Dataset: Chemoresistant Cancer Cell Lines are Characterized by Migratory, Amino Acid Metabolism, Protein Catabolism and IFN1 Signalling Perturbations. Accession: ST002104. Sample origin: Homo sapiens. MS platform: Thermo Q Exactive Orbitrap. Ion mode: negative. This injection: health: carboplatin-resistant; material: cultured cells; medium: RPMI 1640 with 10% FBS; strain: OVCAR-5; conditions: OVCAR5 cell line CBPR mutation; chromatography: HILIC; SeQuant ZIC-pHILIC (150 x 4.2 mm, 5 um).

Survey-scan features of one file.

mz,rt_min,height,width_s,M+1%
480.6221,6.01,3.1e5,20,-
203.8140,6.06,3.0e5,9,-
188.9035,6.07,2.3e5,58,-
89.9407,6.12,5.6e5,28,-
382.7014,6.13,3.9e5,106,-
91.9390,6.13,3.6e5,27,-
294.7300,6.13,3.3e5,18,-
171.8712,6.16,1.7e6,83,-
292.8129,6.16,1.6e6,72,-
217.8954,6.16,8.7e5,57,-
169.8731,6.18,1.9e6,82,-
186.9054,6.23,5.2e5,64,-
395.7595,6.24,4.5e5,49,-
258.7973,6.24,2.6e5,21,-
183.8886,6.26,1.4e6,62,-
381.7443,6.27,8.8e5,70,-
155.8763,6.27,6.9e5,63,-
223.8429,6.27,3.7e5,69,-
302.8316,6.29,1.7e6,66,-
185.8862,6.29,1.3e6,66,-
178.8657,6.29,9.9e5,58,-
205.8116,6.29,2.9e5,11,-
177.0918,6.29,2.6e5,15,-
260.8037,6.30,3.7e5,72,-
458.6604,6.30,2.6e5,66,-
288.8162,6.32,2.6e6,78,-
203.8796,6.32,7.1e5,75,-
248.0793,6.32,2.4e5,10,-
153.8782,6.33,8.7e5,59,-
306.8280,6.35,1.0e6,65,-
189.8370,6.36,1.8e6,82,-
191.8349,6.38,7.4e5,73,-
470.6762,6.39,4.7e5,56,-
292.8022,6.39,2.4e5,8,-
221.8453,6.42,2.6e6,75,-
173.8694,6.42,5.4e5,47,-
274.8177,6.42,2.5e5,43,-
203.8535,6.42,2.3e5,27,-
187.8843,6.44,4.1e5,46,-
452.6652,6.47,3.1e5,52,-
180.8641,6.47,2.4e5,70,-
304.8299,6.48,2.2e6,67,-
278.7698,6.48,3.8e5,57,-
318.8091,6.51,2.8e5,56,-
259.7823,6.51,2.6e5,35,-
98.9335,6.53,1.9e6,5,-
187.8391,6.53,1.6e6,80,-
119.9513,6.53,1.5e6,82,-
89.9407,6.53,8.1e5,53,-
391.7643,6.53,3.7e5,53,-
367.7291,6.54,1.0e6,116,-
89.0242,6.54,8.2e5,41,-
121.9495,6.54,7.6e5,71,-
393.7624,6.54,6.2e5,61,-
178.8734,6.56,8.2e5,73,-
468.6792,6.56,5.6e5,57,-
456.6617,6.56,5.2e5,80,-
466.6812,6.56,2.9e5,44,-
470.6314,6.57,2.6e6,126,-
379.7467,6.57,1.3e6,70,-
201.1685,6.57,2.6e5,25,-
377.7488,6.59,7.5e5,69,-
180.8715,6.59,7.3e5,74,-
381.2024,6.62,4.0e5,45,-
108.9960,6.62,2.9e5,73,-
316.8108,6.62,2.3e5,33,-
454.6636,6.63,5.9e5,82,-
212.8802,6.63,5.5e5,75,-
473.6311,6.63,4.1e5,27,-
399.7098,6.65,2.1e6,57,-
492.6368,6.67,2.6e5,25,-
484.6921,6.68,2.5e5,34,-
94.9804,6.70,1.3e6,183,-
317.8074,6.71,3.7e5,49,-
258.8058,6.71,2.4e5,23,-
299.8145,6.73,1.4e6,56,-
280.7675,6.73,2.6e5,64,-
309.1724,6.73,2.4e5,31,-
116.9065,6.73,2.3e5,9,-
208.8838,6.74,2.3e6,74,-
210.8820,6.74,2.2e6,74,-
312.7757,6.74,9.0e5,68,-
666.5086,6.74,3.0e5,18,-
741.4244,6.76,4.5e5,34,-
579.5744,6.76,4.5e5,32,-
224.8787,6.76,3.9e5,47,-
386.7486,6.76,3.5e5,36,-
402.7438,6.76,3.1e5,31,-
668.5079,6.76,2.6e5,42,-
294.1789,6.76,2.6e5,32,-
301.7939,6.77,6.3e5,48,-
228.2044,6.77,4.3e5,43,-
390.7466,6.77,3.8e5,27,-
265.1472,6.77,3.7e5,46,-
304.7937,6.77,2.8e5,48,-
388.7267,6.77,2.7e5,20,-
563.5599,6.79,2.6e6,92,8
494.5916,6.79,1.0e6,55,-
301.8127,6.79,7.0e5,51,-
465.6616,6.79,5.4e5,37,-
